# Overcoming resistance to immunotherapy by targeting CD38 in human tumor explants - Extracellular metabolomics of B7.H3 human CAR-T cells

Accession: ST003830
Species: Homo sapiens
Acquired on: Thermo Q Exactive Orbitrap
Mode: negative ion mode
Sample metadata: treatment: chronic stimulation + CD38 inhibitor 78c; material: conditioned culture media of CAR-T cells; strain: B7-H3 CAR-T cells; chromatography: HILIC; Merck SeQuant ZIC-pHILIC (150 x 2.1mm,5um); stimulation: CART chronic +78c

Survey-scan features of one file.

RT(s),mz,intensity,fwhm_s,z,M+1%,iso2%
120,74.133,3.9e6,7,-,-,-
122,114.038,4.0e6,10,-,-,-
123,143.107,2.7e7,9,1,10,-
123,192.037,3.8e6,10,-,-,-
124,641.212,1.0e7,7,1,36,-
124,417.073,6.2e6,16,1,20,-
125,351.033,4.0e6,8,-,-,-
126,307.112,6.2e7,8,1,16,4
126,94.980,2.1e7,20,-,-,-
126,448.306,7.4e6,11,1,26,6
126,229.134,4.7e6,13,1,15,-
126,217.017,3.7e6,8,-,-,-
128,187.007,1.0e8,9,1,8,4
128,129.092,4.0e7,6,1,7,-
128,425.138,5.8e6,7,1,22,-
131,714.182,3.0e6,6,1,38,-
132,153.022,5.8e7,10,1,4,4
132,350.118,4.2e7,6,1,16,4
132,115.076,2.1e7,5,1,6,-
132,526.164,1.9e7,6,1,29,3
132,165.067,1.3e7,24,1,10,4
132,107.036,1.0e7,5,-,-,-
132,272.140,7.8e6,6,1,15,-
132,214.108,6.0e6,6,1,12,-
132,289.119,5.6e6,6,1,16,-
132,255.113,5.5e6,7,1,15,-
132,262.578,5.0e6,5,2,34,-
132,372.156,3.4e6,8,1,25,-
133,452.095,6.6e6,8,1,24,8
134,130.059,3.7e6,7,-,-,-
135,106.041,9.2e6,8,-,-,-
135,132.056,8.6e6,8,-,-,-
135,145.052,8.4e6,7,-,-,-
135,171.067,5.9e6,6,-,-,-
135,121.052,5.2e6,7,-,-,-
135,159.067,4.5e6,9,-,-,-
135,131.036,4.4e6,7,-,-,-
135,157.052,4.4e6,5,-,-,-
135,148.051,4.0e6,7,-,-,-
135,118.041,3.5e6,5,-,-,-
